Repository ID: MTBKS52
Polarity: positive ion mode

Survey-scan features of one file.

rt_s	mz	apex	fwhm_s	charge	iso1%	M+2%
1018	704.695	8.6e1	3	-	-	-
1018	614.553	7.9e1	3	-	-	-
1018	734.764	6.4e1	5	-	-	-
1018	532.482	6.1e1	4	-	-	-
1019	573.518	5.6e1	4	-	-	-
1019	193.162	3.9e1	3	-	-	-
1020	407.331	5.0e1	3	-	-	-
1020	686.448	2.7e1	4	-	-	-
1020	670.621	7.2e1	3	-	-	-
1021	685.434	5.5e1	8	-	-	-
1021	531.472	3.2e1	3	-	-	-
1021	716.724	5.9e1	4	-	-	-
1022	633.623	1.0e2	4	-	-	-
1022	508.489	6.3e1	5	-	-	-
1022	543.471	3.3e1	3	-	-	-
1022	186.154	2.4e1	5	-	-	-
1022	561.507	6.7e1	4	-	-	-
1023	115.089	9.9e1	11	-	-	-
1023	742.720	4.8e1	6	-	-	-
1023	507.481	4.3e1	5	-	-	-
1023	583.458	2.4e1	5	-	-	-
1023	657.620	8.7e1	4	-	-	-
1023	713.651	5.9e1	6	-	-	-
1024	665.656	1.0e2	3	-	-	-
1024	673.640	9.9e1	7	-	-	-
1024	700.674	9.5e1	8	-	-	-
1024	718.716	7.3e1	4	-	-	-
1024	480.459	4.4e1	4	-	-	-
1024	470.455	3.0e1	3	-	-	-
1024	149.934	2.2e1	4	-	-	-
1024	577.547	1.0e2	7	-	-	-
1024	668.627	9.4e1	4	-	-	-
1024	553.552	9.3e1	4	-	-	-
1024	496.489	6.3e1	5	-	-	-
1024	535.504	6.1e1	4	-	-	-
1024	471.357	2.4e1	3	-	-	-
1025	684.652	9.8e1	8	-	-	-
1025	689.667	9.6e1	9	-	-	-
1025	643.593	8.5e1	6	-	-	-
1025	537.529	7.9e1	6	-	-	-
1025	703.692	6.7e1	10	-	-	-
1025	129.994	3.6e1	2	-	-	-
1025	147.936	3.2e1	5	-	-	-
1025	450.386	2.1e1	4	-	-	-
1025	559.501	6.9e1	10	-	-	-
1026	512.518	9.1e1	3	-	-	-
1026	362.934	8.5e1	8	-	-	-
1026	505.452	3.5e1	5	-	-	-
1026	539.540	8.9e1	5	-	-	-
1026	722.736	6.1e1	6	-	-	-
1026	715.684	5.2e1	3	-	-	-
1026	103.956	2.6e1	16	-	-	-
1027	732.735	8.7e1	5	-	-	-
1027	498.905	8.7e1	12	-	-	-
1027	558.511	7.4e1	6	-	-	-
1027	573.514	6.8e1	7	-	-	-
1027	544.487	5.6e1	5	-	-	-
1027	146.982	3.8e1	5	-	-	-
1027	530.848	3.0e1	4	-	-	-
1027	170.100	2.1e1	4	-	-	-
1027	671.626	9.4e1	12	-	-	-
1027	744.740	6.9e1	8	-	-	-
1027	683.597	5.5e1	7	-	-	-
1027	129.990	4.3e1	3	-	-	-
1027	103.961	2.1e1	5	-	-	-
1028	413.276	8.9e1	6	-	-	-
1028	149.942	2.6e1	3	-	-	-
1028	740.715	5.7e1	6	-	-	-
1028	478.455	4.1e1	5	-	-	-
1028	102.087	2.4e1	3	-	-	-
1029	670.640	1.0e2	6	-	-	-
1029	777.548	6.7e1	5	-	-	-
1029	146.987	5.1e1	7	-	-	-
1029	534.499	1.0e2	4	-	-	-
1029	589.544	9.8e1	7	-	-	-
1029	748.539	7.4e1	5	-	-	-
1029	1347.871	6.2e1	5	-	-	-
1029	722.565	4.9e1	4	-	-	-
1029	1084.796	3.1e1	4	-	-	-
1030	569.586	7.3e1	6	-	-	-
1030	802.796	6.5e1	6	-	-	-
1030	1347.903	6.3e1	5	-	-	-
1030	486.500	3.0e1	6	-	-	-
1030	653.658	8.8e1	5	-	-	-
1030	570.461	3.5e1	9	-	-	-
1030	974.817	3.3e1	4	-	-	-
1031	706.726	8.6e1	4	-	-	-
1031	684.635	8.5e1	10	-	-	-
1031	508.489	8.1e1	8	-	-	-
1031	701.675	7.1e1	6	-	-	-
1031	546.507	9.8e1	16	-	-	-
1031	553.550	9.5e1	7	-	-	-
1031	144.987	8.5e1	18	-	-	-
1031	520.495	8.2e1	6	-	-	-
1031	530.470	4.7e1	5	-	-	-
1031	500.519	3.7e1	5	-	-	-
1031	503.436	3.6e1	3	-	-	-
1032	689.673	8.9e1	3	-	-	-
1032	521.485	4.8e1	6	-	-	-
1032	684.203	4.2e1	5	-	-	-
1032	641.589	8.2e1	7	-	-	-
1032	465.430	2.4e1	5	-	-	-
1033	702.892	6.9e1	4	-	-	-
1034	510.498	9.5e1	7	-	-	-
1034	615.562	9.3e1	6	-	-	-
1034	487.369	8.8e1	5	-	-	-
1034	480.459	4.9e1	4	-	-	-
1034	870.796	3.2e1	9	-	-	-
1034	491.439	2.7e1	7	-	-	-
1035	577.540	1.0e2	6	-	-	-
1035	675.638	1.0e2	4	-	-	-
1035	115.090	9.0e1	12	-	-	-
1035	547.503	8.1e1	5	-	-	-
1035	506.483	6.3e1	7	-	-	-
1035	818.766	3.3e1	3	-	-	-
1035	759.728	3.0e1	4	-	-	-
1035	551.542	9.8e1	13	-	-	-
1035	539.530	9.4e1	6	-	-	-
1035	561.517	9.1e1	5	-	-	-
1035	509.485	6.2e1	4	-	-	-
1035	559.506	5.7e1	3	-	-	-
1035	625.535	4.7e1	5	-	-	-
1035	103.959	2.5e1	4	-	-	-
1036	549.517	9.2e1	11	-	-	-
1036	566.895	8.9e1	4	-	-	-
1036	693.693	8.3e1	4	-	-	-
1036	520.483	8.2e1	3	-	-	-
1036	703.685	8.0e1	5	-	-	-
1036	541.543	6.5e1	8	-	-	-
1036	514.531	4.8e1	4	-	-	-
1036	326.880	2.5e1	6	-	-	-
1036	496.488	9.3e1	10	-	-	-
1036	740.715	5.5e1	5	-	-	-
1036	149.938	2.9e1	3	-	-	-
1037	684.645	9.7e1	3	-	-	-
1037	506.475	6.6e1	6	-	-	-
1037	355.289	5.4e1	3	-	-	-
1037	408.364	1.7e1	6	-	-	-
1037	701.661	8.6e1	4	-	-	-
1037	573.512	7.9e1	14	-	-	-
1037	537.931	4.2e1	5	-	-	-
1038	600.558	9.8e1	10	-	-	-
1038	746.758	5.8e1	4	-	-	-
1038	726.696	5.4e1	4	-	-	-
1038	725.663	3.6e1	5	-	-	-
1038	814.801	2.0e1	4	-	-	-
1038	186.158	2.5e1	4	-	-	-
1039	656.604	9.8e1	3	-	-	-
1039	544.496	5.9e1	3	-	-	-
1039	563.534	9.8e1	10	-	-	-
1039	498.914	9.6e1	11	-	-	-
1039	634.890	8.4e1	7	-	-	-
1039	906.848	4.9e1	8	-	-	-
1040	663.680	1.0e2	4	-	-	-
1040	492.454	5.0e1	5	-	-	-
1040	721.719	4.9e1	4	-	-	-
1040	429.325	3.0e1	4	-	-	-
1040	700.680	1.0e2	11	-	-	-
1040	520.492	8.4e1	5	-	-	-
1040	518.475	5.7e1	8	-	-	-
1040	530.470	5.2e1	4	-	-	-
1040	513.503	3.6e1	6	-	-	-
1041	671.633	9.9e1	7	-	-	-
1041	714.692	8.8e1	14	-	-	-
1041	683.629	8.4e1	6	-	-	-
1041	494.465	6.3e1	10	-	-	-
1041	686.442	6.0e1	4	-	-	-
1041	545.480	5.4e1	5	-	-	-
1041	612.521	5.2e1	5	-	-	-
1041	511.498	4.9e1	4	-	-	-
1041	355.293	4.9e1	3	-	-	-
1041	615.566	1.0e2	6	-	-	-
1041	587.523	7.2e1	6	-	-	-
1041	413.294	5.4e1	4	-	-	-
1041	754.726	4.6e1	5	-	-	-
1041	136.028	2.6e1	9	-	-	-
1042	600.548	9.4e1	5	-	-	-
1042	586.535	9.1e1	10	-	-	-
1042	584.601	9.0e1	7	-	-	-
1042	406.347	5.5e1	7	-	-	-
1042	654.622	9.8e1	5	-	-	-
1042	508.486	9.3e1	9	-	-	-
1042	675.666	9.2e1	5	-	-	-
1042	575.525	9.0e1	8	-	-	-
1042	713.679	5.9e1	6	-	-	-
1042	742.732	5.0e1	3	-	-	-
1042	490.436	3.9e1	7	-	-	-
1042	743.693	3.7e1	9	-	-	-
1042	790.784	3.5e1	4	-	-	-
1042	454.447	2.6e1	4	-	-	-
1043	612.624	7.8e1	4	-	-	-
1043	802.774	4.9e1	3	-	-	-
1043	643.580	8.9e1	5	-	-	-
1043	669.621	6.3e1	4	-	-	-
1043	945.821	3.3e1	6	-	-	-
1044	537.521	9.1e1	8	-	-	-
1044	443.330	7.8e1	4	-	-	-
1044	186.154	2.5e1	3	-	-	-
1044	539.543	8.2e1	3	-	-	-
1044	715.693	7.3e1	3	-	-	-
